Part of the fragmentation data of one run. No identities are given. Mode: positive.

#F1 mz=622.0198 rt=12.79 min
161.995(0.47) | 164.955(0.45) | 245.946(0.45) | 246.924(0.95) | 288.923(0.60) | 310.013(0.45) | 312.856(0.49) | 313.082(0.51) | 337.100(0.62) | 349.956(0.65) | 351.965(0.45) | 371.964(0.47) | 380.800(0.45) | 386.862(0.69) | 395.961(0.47) | 411.977(0.49) | 434.075(0.49) | 449.246(0.51) | 455.388(0.45) | 459.887(0.60) | 476.017(0.53) | 477.994(0.82) | 494.219(0.47) | 524.264(0.53) | 537.898(0.49) | 540.001(1.00) | 541.013(0.49) | 566.096(0.76)

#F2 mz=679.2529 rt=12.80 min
149.062(0.05) | 337.105(0.73) | 338.111(0.15) | 365.135(1.00) | 365.182(0.05) | 366.140(0.28) | 369.152(0.04) | 422.142(0.04) | 506.969(0.04) | 536.254(0.04) | 618.871(0.04)

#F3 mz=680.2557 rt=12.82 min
237.755(0.04) | 337.106(0.61) | 338.103(0.06) | 365.137(1.00) | 366.137(0.23) | 367.147(0.07)

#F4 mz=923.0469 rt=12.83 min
229.921(0.10) | 234.965(0.08) | 245.942(0.14) | 247.932(0.20) | 250.908(0.14) | 299.929(0.07) | 319.933(0.13) | 320.919(0.06) | 321.931(0.25) | 339.946(0.09) | 341.932(0.12) | 342.919(0.07) | 362.927(0.07) | 433.941(0.10) | 453.949(0.21) | 454.933(0.14) | 473.947(0.07) | 545.962(0.09) | 563.968(0.15) | 565.966(0.30) | 566.961(0.09) | 655.981(0.07) | 657.965(0.16) | 677.977(0.88) | 678.977(0.15) | 789.995(1.00) | 790.996(0.14) | 807.995(0.08)

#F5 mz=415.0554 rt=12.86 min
96.090(0.07) | 105.031(0.06) | 149.059(1.00) | 150.979(0.07) | 160.987(0.07) | 180.006(0.06) | 212.983(0.10) | 215.027(0.07) | 238.983(0.12) | 239.005(0.16) | 258.014(0.06) | 283.023(0.20) | 284.028(0.10) | 285.015(0.09) | 285.904(0.09) | 291.867(0.06) | 311.116(0.09) | 320.081(0.09) | 328.014(0.10) | 338.115(0.10) | 348.995(0.06) | 352.201(0.05) | 353.092(0.07) | 370.751(0.06) | 374.880(0.08) | 375.338(0.06) | 391.835(0.06) | 395.096(0.11)

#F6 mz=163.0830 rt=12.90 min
84.960(0.11) | 95.053(0.20) | 105.034(1.00) | 117.054(0.17) | 139.975(0.12)

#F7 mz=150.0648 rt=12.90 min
105.033(1.00) | 106.033(0.09) | 122.022(0.05) | 150.062(0.70)

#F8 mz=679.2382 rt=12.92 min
125.063(0.05) | 243.099(0.04) | 337.106(0.86) | 338.108(0.13) | 365.137(1.00) | 366.138(0.35) | 367.148(0.06) | 540.064(0.05) | 553.698(0.05)

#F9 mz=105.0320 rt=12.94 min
77.040(0.11) | 88.073(0.05) | 92.959(0.05) | 95.048(0.08) | 105.033(1.00)

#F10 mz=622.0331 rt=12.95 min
190.972(0.07) | 197.013(0.04) | 204.976(0.04) | 225.934(0.06) | 309.958(0.11) | 311.947(0.04) | 338.110(0.05) | 349.975(0.06) | 353.951(0.04) | 371.963(0.05) | 389.865(0.04) | 395.968(0.05) | 413.270(0.05) | 413.978(0.08) | 416.510(0.07) | 459.456(0.05) | 479.915(0.04) | 497.004(0.04) | 539.998(0.10) | 541.097(0.06) | 555.500(0.08) | 558.005(0.07) | 561.544(0.05) | 570.462(0.05) | 575.778(0.06) | 603.907(0.05) | 608.440(0.04) | 622.031(1.00)

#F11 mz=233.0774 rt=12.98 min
105.032(0.04) | 149.021(0.03) | 167.022(0.05) | 170.903(0.04) | 177.011(0.03) | 178.997(0.04) | 188.929(0.04) | 197.012(0.19) | 209.063(0.09) | 209.933(0.04) | 211.939(0.04) | 215.021(0.06) | 220.025(0.04) | 220.179(0.03) | 233.080(1.00)

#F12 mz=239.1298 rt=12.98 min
77.040(0.09) | 81.072(0.10) | 105.034(0.33) | 115.982(0.11) | 130.996(0.11) | 132.941(0.09) | 137.095(0.07) | 154.941(0.07) | 157.030(0.09) | 163.077(1.00) | 170.914(0.07) | 179.002(0.07) | 188.924(0.05) | 193.901(0.06) | 211.941(0.10) | 212.992(0.08) | 228.995(0.06) | 233.922(0.06) | 239.131(0.07)

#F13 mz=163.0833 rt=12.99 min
105.032(1.00) | 139.987(0.17)

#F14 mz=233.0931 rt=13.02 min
95.084(0.19) | 99.985(0.17) | 105.032(1.00) | 106.035(0.19) | 154.991(0.32) | 158.965(0.14) | 160.989(0.19) | 178.994(0.19) | 180.003(0.14) | 184.926(0.19) | 193.936(0.16) | 197.008(0.16) | 200.058(0.25) | 201.004(0.16) | 209.067(0.81) | 211.949(0.32) | 215.019(0.49) | 218.071(0.16) | 226.003(0.21) | 231.022(0.28)

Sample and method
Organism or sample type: Homo sapiens
Mass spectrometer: maXis
Study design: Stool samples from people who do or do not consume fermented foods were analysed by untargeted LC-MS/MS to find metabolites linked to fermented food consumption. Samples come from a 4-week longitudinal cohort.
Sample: material: feces
Dataset: Danone fermentation study
